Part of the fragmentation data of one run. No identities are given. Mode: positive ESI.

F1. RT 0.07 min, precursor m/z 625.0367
strong (>30%): 622.029
medium (5-30%): 540.007 623.032
weak (<5%): 393.971 413.978 415.973 455.987 475.994 477.990 558.016

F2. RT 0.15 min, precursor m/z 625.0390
strong (>30%): 622.029
medium (5-30%): 540.007 623.032
weak (<5%): 393.972 413.977 455.989 475.993 477.990 541.010 558.019

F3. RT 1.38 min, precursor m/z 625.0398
strong (>30%): 622.029
medium (5-30%): 540.006 623.032
weak (<5%): 393.970 413.977 455.987 475.995 477.991 541.008 558.017

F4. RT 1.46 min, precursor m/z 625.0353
strong (>30%): 622.029
medium (5-30%): 540.008 623.032
weak (<5%): 393.972 413.977 455.988 475.996 477.991 541.008 558.017

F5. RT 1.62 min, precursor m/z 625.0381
strong (>30%): 622.028
medium (5-30%): 540.007 623.031
weak (<5%): 393.971 413.978 455.988 475.995 477.990 541.010 558.018

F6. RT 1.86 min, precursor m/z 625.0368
strong (>30%): 622.029
medium (5-30%): 540.005 623.032
weak (<5%): 331.955 393.971 455.989 475.994 477.990 541.008 558.016

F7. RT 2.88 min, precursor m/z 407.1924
strong (>30%): 349.187 407.190
medium (5-30%): 350.186
weak (<5%): 84.083 110.069

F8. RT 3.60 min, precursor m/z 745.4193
strong (>30%): 745.421
weak (<5%): 86.097 129.105 180.098

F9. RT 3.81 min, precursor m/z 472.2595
strong (>30%): 472.256
medium (5-30%): 469.252 470.255

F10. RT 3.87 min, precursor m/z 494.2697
strong (>30%): 494.270
weak (<5%): 86.099 120.083 184.074 202.059 491.332

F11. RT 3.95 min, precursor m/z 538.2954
strong (>30%): 538.297
medium (5-30%): 84.082 129.103 130.086 147.113 337.254 501.374 502.382 519.376 535.288

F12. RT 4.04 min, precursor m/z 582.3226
strong (>30%): 582.323
medium (5-30%): 177.116

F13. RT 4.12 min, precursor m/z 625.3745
strong (>30%): 622.029
medium (5-30%): 540.005 623.032
weak (<5%): 393.971 455.991 475.994 477.990 541.010 558.018 625.381

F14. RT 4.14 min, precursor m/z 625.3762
strong (>30%): 622.029
medium (5-30%): 477.991 540.007 623.031
weak (<5%): 393.971 413.978 455.988 475.992 541.011 558.017

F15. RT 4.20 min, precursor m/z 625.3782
strong (>30%): 622.029
medium (5-30%): 540.006 623.031
weak (<5%): 393.970 413.977 455.987 475.991 477.991 541.010 558.015

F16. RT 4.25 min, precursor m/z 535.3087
strong (>30%): 535.311

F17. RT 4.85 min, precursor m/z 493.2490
strong (>30%): 429.231 447.240 465.253
medium (5-30%): 411.220 430.235 431.275 448.249 449.250 466.253 483.257

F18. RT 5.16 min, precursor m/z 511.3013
strong (>30%): 511.303
medium (5-30%): 509.287
weak (<5%): 103.038 145.100 147.117 201.165 217.162 275.160 471.258 508.345

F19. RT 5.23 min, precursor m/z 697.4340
strong (>30%): 697.433
weak (<5%): 168.981

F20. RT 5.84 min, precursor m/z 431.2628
strong (>30%): 431.260
medium (5-30%): 373.258
weak (<5%): 374.258

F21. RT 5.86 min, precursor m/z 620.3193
strong (>30%): 477.989 540.006 558.018
medium (5-30%): 331.955 393.971 413.977 415.973 455.990 475.995 541.010

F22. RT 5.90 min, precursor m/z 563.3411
strong (>30%): 563.341
medium (5-30%): 505.333
weak (<5%): 461.305 506.340 507.346

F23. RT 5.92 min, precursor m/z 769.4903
strong (>30%): 769.492
weak (<5%): 768.430 769.378

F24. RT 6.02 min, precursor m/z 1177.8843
strong (>30%): 357.280
medium (5-30%): 339.270 358.284 375.290 785.592
weak (<5%): 359.285 376.294 393.301 767.581 786.596

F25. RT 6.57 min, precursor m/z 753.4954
strong (>30%): 753.497
weak (<5%): 753.265 753.315

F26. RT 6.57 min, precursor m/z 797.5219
strong (>30%): 797.521
weak (<5%): 796.550

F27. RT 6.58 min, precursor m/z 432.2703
strong (>30%): 432.270
medium (5-30%): 121.100 145.061 145.101 161.132 379.300 397.323 429.749

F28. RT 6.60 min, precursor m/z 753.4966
strong (>30%): 753.498
weak (<5%): 753.385

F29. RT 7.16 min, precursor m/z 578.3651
strong (>30%): 578.363
medium (5-30%): 345.241
weak (<5%): 133.088

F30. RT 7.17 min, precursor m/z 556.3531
strong (>30%): 556.350
medium (5-30%): 345.236

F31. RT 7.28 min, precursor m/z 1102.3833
strong (>30%): 481.367 644.011
medium (5-30%): 482.372 645.019
weak (<5%): 1010.969

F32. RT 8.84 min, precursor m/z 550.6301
strong (>30%): 550.630
medium (5-30%): 298.348

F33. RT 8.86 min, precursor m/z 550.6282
strong (>30%): 550.632
medium (5-30%): 298.343
weak (<5%): 184.889

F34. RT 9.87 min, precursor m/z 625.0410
strong (>30%): 622.029
medium (5-30%): 540.006 623.031
weak (<5%): 331.956 393.972 455.989 475.997 477.990 541.010 558.020

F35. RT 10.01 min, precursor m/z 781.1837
strong (>30%): 781.187
medium (5-30%): 299.058 301.063 355.073 356.072 357.080 431.086
weak (<5%): 265.024 357.056

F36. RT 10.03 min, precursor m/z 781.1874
strong (>30%): 781.188
medium (5-30%): 285.010 299.060 355.074 356.073 357.069
weak (<5%): 281.049

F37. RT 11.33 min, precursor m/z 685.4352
strong (>30%): 685.436

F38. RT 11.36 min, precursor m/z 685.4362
strong (>30%): 685.436
weak (<5%): 559.514

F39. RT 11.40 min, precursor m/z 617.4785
strong (>30%): 559.518 560.523
medium (5-30%): 393.968 413.977 477.989 540.006 558.018 561.530 615.573
weak (<5%): 475.995

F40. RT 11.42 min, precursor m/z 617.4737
strong (>30%): 540.009 559.518 560.522
medium (5-30%): 393.970 415.974 455.993 475.993 477.992 558.021 615.576

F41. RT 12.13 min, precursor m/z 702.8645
strong (>30%): 226.952
medium (5-30%): 90.977 158.965 294.939 362.926
weak (<5%): 159.967 227.955 362.863 430.911

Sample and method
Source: Mus musculus
Acquired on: maXis
Sample: genotype: ChAT-Cre; extract: 50% methanol; method: C18 UHPLC maXis positive; treatment: control (no stimulation); material: cecal content; latitude and longitude as deposited: 34.15 N, 118.14 W; time: post-injection day 10
Dataset: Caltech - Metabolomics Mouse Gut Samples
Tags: mouse, fecal, cecum
